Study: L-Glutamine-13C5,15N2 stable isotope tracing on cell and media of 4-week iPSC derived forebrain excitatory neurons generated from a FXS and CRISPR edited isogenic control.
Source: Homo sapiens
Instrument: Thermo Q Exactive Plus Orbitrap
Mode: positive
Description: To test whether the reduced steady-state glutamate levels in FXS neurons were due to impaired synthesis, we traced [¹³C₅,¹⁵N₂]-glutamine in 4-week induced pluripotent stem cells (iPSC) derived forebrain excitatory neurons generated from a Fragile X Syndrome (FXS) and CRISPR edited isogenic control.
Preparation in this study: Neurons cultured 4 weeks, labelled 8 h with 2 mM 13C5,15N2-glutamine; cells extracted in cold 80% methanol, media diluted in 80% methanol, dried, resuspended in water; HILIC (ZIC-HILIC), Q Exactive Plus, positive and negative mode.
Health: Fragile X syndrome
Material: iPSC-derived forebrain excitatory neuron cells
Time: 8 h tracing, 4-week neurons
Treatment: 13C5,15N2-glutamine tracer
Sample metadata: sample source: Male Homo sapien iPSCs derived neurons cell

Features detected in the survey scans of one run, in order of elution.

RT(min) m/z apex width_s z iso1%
7.29 147.055 5.5e4 13 - -
7.31 276.196 9.2e5 113 - -
7.31 284.164 3.3e5 14 - -
7.31 117.066 1.0e5 22 - -
7.31 138.055 9.3e4 39 - -
7.31 150.128 8.3e4 24 - -
7.31 196.007 7.9e4 14 - -
7.31 184.030 7.4e4 16 - -
7.34 241.102 2.6e5 16 - -
7.34 294.118 2.3e5 11 - -
7.34 75.058 1.7e5 66 - -
7.34 213.094 1.6e5 17 - -
7.34 222.097 1.3e5 16 - -
7.34 188.071 7.4e4 6 - -
7.34 160.061 7.3e4 7 - -
7.34 186.112 5.9e4 24 - -
7.34 178.071 5.7e4 9 - -
7.34 215.103 4.8e4 16 - -
7.36 192.087 2.1e5 11 - -
7.36 208.064 1.8e5 10 - -
7.36 292.085 1.8e5 9 - -
7.36 198.011 1.7e5 16 - -
7.36 448.051 1.2e5 9 - -
7.36 216.087 1.1e5 10 - -
7.36 200.008 8.6e4 10 - -
7.36 388.181 8.5e4 10 - -
7.36 345.137 8.3e4 9 - -
7.36 128.144 6.5e4 13 - -
7.36 175.123 5.2e4 19 - -
7.36 158.981 4.9e4 10 - -
7.36 171.153 4.8e4 11 - -
7.36 133.032 4.4e4 11 - -
7.38 711.070 2.5e5 9 - -
7.38 218.102 2.3e5 13 - -
7.38 713.067 2.3e5 9 - -
7.38 338.050 2.3e5 7 - -
7.38 715.064 2.2e5 9 - -
7.38 340.047 1.9e5 6 - -
7.38 446.054 1.7e5 9 - -
7.38 499.057 1.5e5 9 - -
7.38 717.060 1.4e5 9 - -
7.38 285.047 1.3e5 6 - -
7.38 156.984 1.3e5 14 - -
7.38 223.075 1.2e5 23 - -
7.38 265.105 1.1e5 10 - -
7.38 177.043 1.1e5 7 - -
7.38 444.056 1.1e5 9 - -
7.38 190.071 1.1e5 7 - -
7.38 146.092 1.1e5 57 - -
7.38 325.052 1.1e5 13 - -
7.38 82.945 9.9e4 24 - -
7.38 208.082 9.5e4 7 - -
7.38 179.041 9.4e4 9 - -
7.38 709.072 9.2e4 10 - -
7.38 156.066 9.1e4 20 - -
7.38 501.054 9.0e4 10 - -
7.38 497.060 8.8e4 7 - -
7.38 353.191 7.8e4 11 - -
7.38 184.097 7.7e4 17 - -
7.38 241.110 6.5e4 10 - -
7.38 178.035 4.9e4 14 - -
7.41 186.076 9.4e5 10 - -
7.41 239.139 5.0e5 26 1 18
7.41 228.087 2.9e5 10 - -
7.41 386.092 2.5e5 13 - -
7.41 214.099 2.2e5 19 - -
7.41 112.076 1.7e5 58 - -
7.41 200.092 1.6e5 11 - -
7.41 70.529 1.4e5 10 - -
7.41 140.071 1.2e5 37 - -
7.41 236.113 1.0e5 14 - -
7.41 220.133 1.0e5 53 - -
7.41 308.114 9.9e4 7 - -
7.41 112.040 8.9e4 39 - -
7.41 194.010 8.7e4 13 - -
7.41 83.050 7.7e4 45 - -
7.43 193.134 1.5e5 24 - -
7.43 388.107 1.4e5 9 - -
7.43 198.076 9.6e4 9 - -
7.43 129.055 9.6e4 40 - -
7.43 383.217 8.5e4 62 - -
7.43 174.076 7.9e4 14 - -
7.43 163.112 7.2e4 14 - -
7.43 133.080 6.9e4 13 - -
7.43 212.128 5.6e4 20 - -
7.43 215.158 5.5e4 10 - -
7.46 196.098 7.5e5 26 - -
7.46 158.154 7.4e5 22 1 12
7.46 266.123 5.2e5 14 1 8
7.46 178.074 4.3e5 23 - -
7.46 214.108 4.2e5 29 - -
7.46 124.087 4.0e5 74 - -
7.46 174.998 2.7e5 9 - -
7.46 236.104 2.5e5 7 - -
7.46 236.998 1.6e5 9 - -
7.46 263.069 1.6e5 16 - -
7.46 310.130 1.5e5 11 - -
7.46 149.060 1.0e5 29 - -
7.46 127.050 9.2e4 33 - -
7.46 248.113 8.2e4 14 - -
7.46 163.133 7.7e4 33 - -
7.46 313.176 7.2e4 42 - -
7.46 71.033 5.5e4 7 - -
7.48 326.082 4.6e5 9 - -
7.48 403.132 1.7e5 10 - -
7.48 231.145 1.0e5 11 - -
7.50 320.074 4.7e5 11 - -
7.50 226.108 3.4e5 13 - -
7.50 80.948 2.5e5 23 - -
7.50 515.188 1.1e5 9 - -
7.50 112.112 6.9e4 14 - -
7.50 357.112 6.3e4 6 - -
7.53 393.117 1.8e5 7 - -
7.53 494.165 1.4e5 7 - -
7.53 284.147 1.1e5 10 - -
7.53 147.085 8.6e4 16 - -
7.53 708.511 8.2e4 11 - -
7.53 122.097 7.3e4 23 - -
7.53 134.118 6.9e4 9 - -
7.53 95.086 6.0e4 17 - -
7.55 414.177 3.8e5 7 - -
7.55 114.055 2.9e5 23 - -
7.55 472.184 2.4e5 11 - -
7.55 142.134 2.2e5 20 - -
7.55 158.165 1.6e5 16 - -
7.55 112.095 1.5e5 99 - -
7.55 381.150 1.3e5 13 - -
7.55 492.150 1.1e5 9 - -
7.55 455.185 8.3e4 9 - -
7.55 179.118 7.3e4 19 - -
7.55 176.107 5.8e4 9 - -
7.55 188.128 5.6e4 7 - -
7.55 167.093 5.5e4 6 - -
7.58 267.174 7.2e5 16 1 15
7.58 495.075 4.2e5 9 - -
7.58 347.094 2.6e5 10 - -
7.58 276.144 2.6e5 44 - -
7.58 247.140 2.5e5 11 - -
7.58 354.078 2.2e5 10 - -
7.58 302.071 2.0e5 10 - -
7.58 323.000 2.0e5 10 - -
7.58 413.083 1.8e5 6 - -
7.58 280.169 1.3e5 27 - -
7.58 164.092 1.3e5 24 - -
7.58 304.046 8.4e4 7 - -
7.58 170.081 8.2e4 33 - -
7.58 296.975 8.1e4 6 - -
7.58 228.171 7.4e4 13 - -
7.60 294.155 5.0e5 39 - -
7.60 306.030 4.3e5 10 - -
7.60 282.064 4.1e5 9 - -
7.60 602.190 3.3e5 18 - -
7.60 494.079 1.9e5 9 - -
7.60 134.081 1.6e5 14 - -
7.60 296.021 1.5e5 9 - -
7.60 470.167 1.3e5 10 - -
7.60 612.210 1.0e5 7 - -
7.60 400.244 8.0e4 42 - -
7.60 167.118 7.8e4 39 - -
7.60 170.129 7.6e4 7 - -
7.62 280.043 4.6e5 10 - -
7.62 165.055 3.0e5 13 - -
7.62 469.079 2.8e5 10 - -
7.62 282.040 2.1e5 9 - -
7.62 275.103 1.8e5 26 - -
7.62 140.038 1.5e5 10 - -
7.62 328.139 1.5e5 9 - -
7.62 182.033 1.3e5 37 - -
7.65 221.063 5.3e5 14 - -
7.65 759.214 3.7e5 17 1 32
7.65 406.079 3.7e5 33 - -
7.65 302.114 3.1e5 21 - -
7.65 264.054 2.6e5 17 - -
7.65 419.080 2.0e5 6 - -
7.65 190.071 1.6e5 10 - -
7.65 395.088 1.4e5 7 - -
7.65 188.071 1.1e5 10 - -
7.65 177.095 1.1e5 11 - -
7.65 119.086 8.3e4 83 - -
7.67 220.557 6.0e5 9 - -
7.67 178.071 4.7e5 11 - -
7.67 282.088 4.3e5 9 - -
7.67 216.087 3.6e5 13 - -
7.67 379.102 3.4e5 11 - -
7.67 356.155 3.1e5 9 - -
7.67 97.029 2.9e5 10 - -
7.67 384.100 2.6e5 9 - -
7.67 330.060 1.0e5 19 - -
7.67 205.097 1.0e5 11 - -
7.67 394.164 1.0e5 11 - -
7.69 235.094 8.0e5 11 - -
7.69 125.071 6.8e5 16 - -
7.69 253.105 4.6e5 9 - -
7.69 259.573 3.9e5 13 - -
7.69 219.573 3.5e5 11 - -
7.69 383.116 3.2e5 13 - -
7.69 89.055 2.6e5 10 - -
7.69 476.191 2.4e5 7 - -
7.69 487.181 2.3e5 17 - -
7.69 77.071 1.8e5 9 - -
7.69 551.205 1.6e5 7 - -
7.69 261.031 1.6e5 11 - -
7.69 198.043 1.4e5 7 - -
7.69 245.057 1.2e5 10 - -
7.72 585.175 8.4e5 11 1 29
7.72 97.076 7.9e5 18 - -
7.72 308.115 7.9e5 10 - -
7.72 124.079 7.3e5 13 - -
7.72 277.062 5.0e5 27 - -
7.72 143.082 4.9e5 18 - -
7.72 85.029 4.6e5 13 - -
7.72 285.124 3.1e5 27 - -
7.72 203.139 2.8e5 9 - -
7.72 218.060 2.7e5 11 - -
7.72 227.562 2.6e5 10 - -
7.72 584.177 2.1e5 9 - -
7.72 274.090 2.1e5 13 - -
7.72 231.134 2.1e5 38 - -
7.72 428.149 2.0e5 9 - -
7.72 758.216 2.0e5 10 - -
7.72 578.154 1.8e5 10 - -
7.72 341.174 1.8e5 9 - -
7.72 214.012 1.7e5 8 - -
7.72 301.074 1.5e5 8 - -
7.72 159.076 1.3e5 46 - -
7.72 222.110 1.2e5 6 - -
7.72 446.147 1.1e5 7 - -
7.72 216.066 9.5e4 13 - -
7.74 161.092 9.1e5 13 - -
7.74 411.134 6.8e5 8 - -
7.74 199.056 5.8e5 14 - -
7.74 86.061 5.2e5 41 - -
7.74 389.152 5.1e5 7 - -
7.74 309.165 4.4e5 34 - -
7.74 338.109 3.0e5 13 - -
7.74 289.092 2.8e5 9 - -
7.74 158.030 2.5e5 13 - -
7.74 262.077 2.3e5 11 - -
7.74 251.046 2.3e5 10 - -
7.74 477.141 2.0e5 13 - -
7.74 246.133 1.8e5 34 - -
7.74 126.092 1.8e5 36 - -
7.74 215.086 1.5e5 8 - -
7.74 196.079 1.3e5 7 - -
7.74 163.079 1.2e5 11 - -
7.74 238.109 1.1e5 7 - -
7.76 120.069 7.1e5 11 - -
7.76 98.060 5.8e5 16 - -
7.76 280.105 5.8e5 18 - -
7.76 532.195 5.4e5 7 - -
7.76 121.063 4.8e5 13 - -
7.76 97.029 4.5e5 6 - -
7.76 75.058 3.4e5 14 - -
7.76 180.062 3.3e5 14 - -
7.76 146.980 2.4e5 25 - -
7.76 293.084 1.6e5 7 - -
7.76 261.121 1.6e5 14 - -
7.76 120.023 1.4e5 10 - -
7.79 504.189 9.3e5 17 - -
7.79 262.096 7.9e5 14 - -
7.79 79.034 7.7e5 8 - -
7.79 297.133 6.7e5 14 - -
7.79 244.085 5.6e5 14 - -
7.79 291.119 3.7e5 14 - -
7.79 297.081 3.3e5 10 - -
7.79 279.122 3.1e5 13 - -
7.79 240.137 2.7e5 13 - -
7.79 502.161 2.7e5 14 - -
7.79 208.082 1.7e5 23 - -
7.79 306.062 1.6e5 6 - -
7.79 121.093 1.5e5 13 - -
7.79 120.053 1.3e5 7 - -
7.79 197.129 1.2e5 41 - -
7.79 103.053 1.2e5 8 - -
7.79 169.542 1.1e5 10 - -
7.81 314.146 6.0e5 17 - -
7.81 312.140 2.5e5 16 - -
7.81 172.097 2.5e5 17 - -
7.81 202.108 1.6e5 21 - -
7.81 331.110 1.2e5 13 - -
7.81 199.060 1.2e5 10 - -
7.81 167.065 1.1e5 10 - -
7.81 74.532 1.0e5 7 - -
7.84 314.133 4.5e5 8 - -
7.84 85.029 4.4e5 6 - -
7.84 337.118 3.0e5 16 - -
7.84 251.120 1.9e5 13 - -
7.86 316.192 4.1e5 13 - -
7.86 313.137 3.8e5 17 - -
7.86 262.108 3.7e5 13 - -
7.86 316.093 3.5e5 8 - -
7.86 316.083 3.3e5 18 - -
7.86 110.060 2.9e5 59 - -
7.86 350.149 2.0e5 8 - -
7.86 116.107 1.9e5 14 - -
7.86 653.242 1.8e5 6 - -
7.86 219.134 1.6e5 11 - -
7.86 199.091 1.2e5 8 - -
7.86 129.055 1.1e5 11 - -
7.88 133.074 4.2e5 11 - -
7.88 279.115 4.1e5 13 - -
7.88 281.030 3.4e5 28 - -
7.88 384.100 2.8e5 8 - -
7.88 156.058 2.7e5 11 - -
7.88 154.059 2.5e5 10 - -
7.88 503.192 2.3e5 17 - -
7.88 203.563 2.1e5 10 - -
7.88 292.115 2.0e5 13 - -
7.88 228.232 2.0e5 133 - -
7.88 125.038 1.2e5 11 - -
7.88 79.042 9.5e4 10 - -
7.91 89.055 8.9e5 13 - -
7.91 290.076 7.6e5 11 2 28
7.91 280.092 7.4e5 10 - -
7.91 92.037 4.0e5 84 - -
7.91 376.111 3.5e5 11 - -
7.91 124.024 2.9e5 13 - -
7.91 259.140 2.2e5 13 - -
7.91 163.060 2.1e5 24 - -
7.91 171.552 1.9e5 14 - -
7.91 333.057 1.8e5 11 - -
7.91 184.097 1.7e5 14 - -
7.91 394.175 1.6e5 8 - -
7.93 198.087 7.4e5 14 - -
7.93 81.045 6.6e5 28 - -
7.93 156.068 6.5e5 8 - -
7.93 184.046 5.8e5 16 - -
7.93 192.055 5.0e5 10 - -
7.93 156.087 4.4e5 13 - -
7.93 97.029 4.4e5 14 - -
7.93 110.068 4.2e5 7 - -
7.93 181.028 3.9e5 16 - -
7.93 91.052 3.7e5 8 - -
7.93 94.063 3.6e5 8 - -
7.93 156.095 3.6e5 17 - -
7.93 139.050 2.9e5 8 - -
7.93 163.564 2.6e5 7 - -
7.93 293.570 2.4e5 11 - -
7.93 91.030 2.0e5 17 - -
7.93 203.040 1.7e5 11 - -
7.93 390.093 1.6e5 20 - -
7.93 163.075 1.6e5 16 - -
7.93 414.178 1.4e5 11 - -
7.95 198.097 8.5e5 13 - -
7.95 212.569 6.6e5 10 - -
7.95 297.091 4.9e5 14 - -
7.95 127.039 4.0e5 13 - -
7.95 145.050 3.8e5 27 - -
7.95 209.033 3.7e5 10 - -
7.95 388.094 3.3e5 7 - -
7.95 253.023 3.2e5 6 - -
7.95 380.105 2.7e5 20 - -
7.95 207.568 2.4e5 10 - -
7.95 143.019 2.2e5 16 - -
7.95 470.137 1.9e5 7 - -
7.95 134.045 1.9e5 11 - -
7.95 140.986 1.8e5 8 - -
7.95 392.092 1.7e5 21 - -
7.95 387.595 1.6e5 10 - -
7.95 97.992 1.3e5 10 - -
7.95 333.098 1.3e5 6 - -
7.98 111.069 7.5e5 18 - -
7.98 143.050 7.0e5 8 - -
7.98 232.111 6.9e5 21 - -
7.98 151.039 6.3e5 10 - -
7.98 94.046 3.8e5 8 - -
7.98 367.065 3.3e5 8 - -
7.98 348.070 3.0e5 8 - -
7.98 129.066 2.4e5 20 - -
7.98 109.029 1.6e5 27 - -
7.98 580.109 1.3e5 7 - -
8.00 89.068 8.0e5 11 - -
8.00 85.029 6.0e5 11 - -
8.00 300.119 4.6e5 23 - -
8.00 102.034 3.5e5 11 - -
8.00 167.048 3.2e5 10 - -
8.00 177.051 1.9e5 13 - -
8.02 126.055 7.6e5 41 - -
8.02 148.043 6.7e5 10 - -
8.02 125.108 6.4e5 46 - -
8.02 149.023 5.0e5 16 - -
8.02 579.151 3.6e5 7 - -
8.02 138.103 3.4e5 37 - -
8.02 229.129 1.7e5 10 - -
8.02 134.071 1.7e5 8 - -
8.02 277.199 1.7e5 13 - -
8.05 175.072 8.2e5 17 - -
8.05 204.087 3.7e5 18 - -
8.05 526.171 3.5e5 20 - -
8.07 175.066 8.2e5 11 - -
8.07 199.072 4.9e5 16 - -
8.07 148.080 4.4e5 16 - -
8.07 178.074 4.1e5 13 - -
8.09 133.060 9.4e5 18 - -
8.09 154.025 5.9e5 7 - -
8.09 136.012 5.5e5 10 - -
8.09 100.030 4.1e5 14 - -
8.09 88.113 3.3e5 11 - -
8.09 252.144 2.3e5 27 - -
8.12 136.080 8.8e5 14 - -
